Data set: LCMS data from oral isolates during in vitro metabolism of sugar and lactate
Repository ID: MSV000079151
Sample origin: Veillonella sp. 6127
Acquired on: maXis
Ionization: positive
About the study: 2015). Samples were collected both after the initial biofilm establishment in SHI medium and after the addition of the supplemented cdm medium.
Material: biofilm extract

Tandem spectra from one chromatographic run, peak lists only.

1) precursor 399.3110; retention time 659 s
115.961 (65) 142.016 (57) 163.107 (63) 227.021 (71) 269.946 (68) 290.765 (67) 292.918 (63) 304.220 (64) 346.019 (70) 354.001 (63) 357.993 (57) 367.996 (100) 379.371 (78) 385.227 (82)

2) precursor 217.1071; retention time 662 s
100.956 (8) 101.014 (8) 128.982 (11) 130.062 (9) 133.096 (10) 141.933 (11) 156.981 (7) 169.075 (11) 185.093 (9) 187.004 (10) 187.121 (13) 188.146 (8) 189.046 (11) 217.105 (100)

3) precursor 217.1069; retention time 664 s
98.982 (8) 100.992 (8) 128.984 (7) 142.973 (9) 167.026 (8) 174.990 (13) 181.952 (8) 186.121 (11) 193.001 (13) 211.947 (13) 215.116 (10) 217.104 (100)

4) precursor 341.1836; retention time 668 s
97.967 (11) 117.072 (18) 121.098 (12) 137.063 (13) 165.024 (11) 177.129 (11) 215.058 (13) 227.094 (15) 261.183 (13) 301.135 (13) 303.246 (14) 307.181 (15) 308.690 (15) 341.181 (100)

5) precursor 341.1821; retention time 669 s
109.100 (7) 119.083 (7) 135.113 (7) 143.035 (8) 143.084 (7) 147.010 (8) 151.005 (8) 163.109 (8) 180.097 (9) 193.043 (9) 205.061 (7) 235.072 (7) 274.925 (8) 341.178 (100)

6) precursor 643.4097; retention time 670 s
133.085 (15) 165.021 (12) 183.033 (11) 224.070 (13) 241.075 (12) 341.179 (100) 342.181 (62) 343.215 (12) 356.142 (14) 359.194 (20) 582.785 (12) 584.006 (12) 606.251 (12) 641.012 (13)

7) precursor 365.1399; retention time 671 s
112.991 (18) 119.009 (11) 215.038 (12) 261.112 (13) 263.110 (11) 302.141 (11) 317.180 (100) 318.180 (21) 325.211 (14) 327.226 (15) 334.212 (11) 335.189 (60) 336.190 (17) 365.138 (22)

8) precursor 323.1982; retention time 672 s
93.075 (12) 145.015 (9) 149.021 (10) 151.113 (11) 202.958 (11) 214.956 (14) 227.956 (11) 251.080 (9) 275.969 (11) 285.274 (10) 309.149 (10) 321.246 (10) 321.254 (15) 323.196 (100)

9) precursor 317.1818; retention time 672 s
110.975 (11) 131.013 (11) 141.022 (11) 155.086 (10) 179.142 (10) 185.072 (10) 187.149 (13) 199.036 (10) 199.067 (10) 257.108 (10) 279.234 (34) 280.231 (18) 309.355 (14) 317.178 (100)

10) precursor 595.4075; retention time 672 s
105.003 (9) 219.102 (9) 263.061 (9) 301.200 (12) 317.178 (100) 318.188 (15) 319.209 (15) 323.196 (11) 335.187 (79) 336.190 (24) 368.029 (9) 369.987 (9) 374.306 (9) 459.265 (9)

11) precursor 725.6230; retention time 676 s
251.020 (12) 264.118 (12) 290.932 (11) 369.233 (11) 374.301 (100) 375.302 (33) 381.276 (11) 395.208 (11) 422.193 (12) 549.019 (11) 643.711 (11) 644.009 (16) 682.543 (12) 723.197 (13)

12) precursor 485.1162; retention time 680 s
118.067 (8) 137.135 (7) 173.084 (7) 196.986 (8) 222.140 (7) 240.165 (8) 253.084 (10) 305.231 (7) 335.866 (8) 343.004 (9) 397.245 (10) 416.029 (8) 442.158 (7) 485.113 (100)

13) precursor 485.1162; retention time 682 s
195.025 (6) 218.945 (6) 220.930 (6) 233.905 (7) 323.232 (6) 375.203 (6) 391.770 (6) 418.301 (9) 419.160 (6) 440.887 (6) 443.054 (6) 464.020 (8) 483.316 (6) 485.113 (100)

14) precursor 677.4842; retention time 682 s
184.074 (14) 220.128 (16) 292.870 (14) 365.217 (12) 374.308 (17) 391.845 (12) 423.314 (14) 430.849 (11) 520.820 (12) 544.845 (13) 565.921 (12) 574.008 (12) 644.014 (11) 677.478 (100)

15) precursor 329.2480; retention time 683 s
101.948 (55) 159.123 (71) 201.085 (59) 252.859 (47) 256.123 (63) 257.172 (63) 271.243 (64) 286.280 (53) 289.152 (54) 295.252 (60) 299.683 (70) 304.057 (44) 310.308 (62) 327.230 (100)

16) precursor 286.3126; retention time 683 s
93.068 (11) 119.094 (12) 121.103 (10) 133.096 (12) 135.006 (14) 145.099 (10) 182.111 (10) 186.099 (9) 202.896 (9) 221.154 (11) 225.143 (11) 229.925 (10) 269.227 (13) 286.310 (100)

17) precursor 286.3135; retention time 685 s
109.103 (8) 135.081 (9) 157.105 (10) 199.147 (9) 209.897 (8) 224.905 (7) 226.043 (7) 226.244 (9) 227.179 (8) 269.229 (11) 271.239 (9) 280.944 (8) 284.211 (20) 286.309 (100)

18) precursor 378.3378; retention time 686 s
145.020 (10) 152.071 (10) 196.914 (11) 221.100 (10) 221.172 (13) 236.158 (11) 250.175 (24) 303.159 (10) 328.885 (11) 339.201 (11) 346.748 (9) 368.981 (11) 370.025 (12) 378.334 (100)

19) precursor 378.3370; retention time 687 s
175.145 (9) 189.029 (14) 221.168 (9) 236.161 (21) 250.178 (29) 266.171 (9) 288.953 (11) 295.187 (11) 313.108 (9) 338.216 (12) 344.750 (12) 358.999 (12) 360.006 (12) 378.334 (100)

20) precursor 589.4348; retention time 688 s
161.082 (9) 188.146 (9) 263.152 (11) 309.201 (10) 371.270 (9) 383.923 (11) 396.911 (11) 399.035 (12) 411.047 (9) 504.880 (11) 549.173 (10) 555.211 (10) 586.452 (10) 589.427 (100)

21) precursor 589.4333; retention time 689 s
224.123 (23) 250.800 (16) 296.101 (10) 363.853 (10) 373.925 (9) 376.952 (11) 396.198 (8) 500.916 (9) 503.852 (10) 548.330 (12) 568.291 (13) 586.057 (13) 587.479 (10) 589.428 (100)

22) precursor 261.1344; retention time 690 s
130.071 (81) 161.097 (70) 163.147 (78) 179.004 (84) 193.195 (80) 200.964 (47) 220.938 (86) 222.181 (77) 235.017 (100) 247.113 (59) 259.113 (91) 259.215 (59) 259.238 (64)

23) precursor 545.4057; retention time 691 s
175.142 (8) 238.966 (9) 293.190 (10) 304.974 (12) 339.651 (10) 342.242 (9) 349.180 (11) 359.056 (9) 411.863 (9) 412.905 (9) 459.218 (9) 482.336 (8) 533.707 (12) 545.400 (100)

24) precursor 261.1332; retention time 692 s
98.018 (10) 102.945 (11) 170.052 (11) 189.887 (14) 203.140 (8) 212.945 (12) 220.119 (7) 222.191 (10) 228.073 (5) 243.085 (8) 254.885 (10) 259.151 (11) 259.281 (12) 261.131 (100)

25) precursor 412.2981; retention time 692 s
204.094 (13) 228.976 (13) 267.196 (13) 311.191 (31) 311.722 (16) 341.234 (15) 344.000 (13) 348.964 (13) 358.313 (14) 376.318 (100) 377.316 (30) 378.322 (20) 380.403 (16) 412.295 (51)

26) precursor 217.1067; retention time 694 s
105.931 (8) 135.120 (7) 161.115 (10) 165.006 (6) 174.990 (8) 175.032 (9) 186.129 (10) 198.150 (9) 199.146 (10) 214.131 (13) 214.939 (8) 217.105 (100)

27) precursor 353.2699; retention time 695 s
107.971 (8) 123.115 (8) 143.000 (9) 182.017 (7) 289.288 (7) 311.157 (8) 311.280 (7) 328.730 (7) 329.185 (10) 331.295 (8) 335.300 (12) 349.318 (7) 351.180 (7) 353.265 (100)

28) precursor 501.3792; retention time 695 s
120.078 (10) 214.860 (11) 250.897 (12) 331.210 (10) 331.242 (11) 342.235 (10) 357.319 (10) 382.315 (10) 394.975 (12) 415.169 (14) 419.128 (12) 480.009 (15) 499.358 (13) 501.376 (100)

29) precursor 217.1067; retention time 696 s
95.015 (10) 97.990 (9) 146.101 (8) 157.101 (11) 171.115 (8) 172.947 (8) 175.955 (7) 176.975 (20) 184.961 (6) 187.062 (7) 194.833 (4) 203.086 (10) 217.104 (100)

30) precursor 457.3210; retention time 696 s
105.068 (48) 144.963 (41) 178.052 (41) 290.084 (43) 295.197 (51) 326.284 (40) 340.325 (54) 349.220 (40) 369.210 (39) 374.926 (48) 415.161 (40) 415.234 (100) 434.276 (45) 455.354 (46)
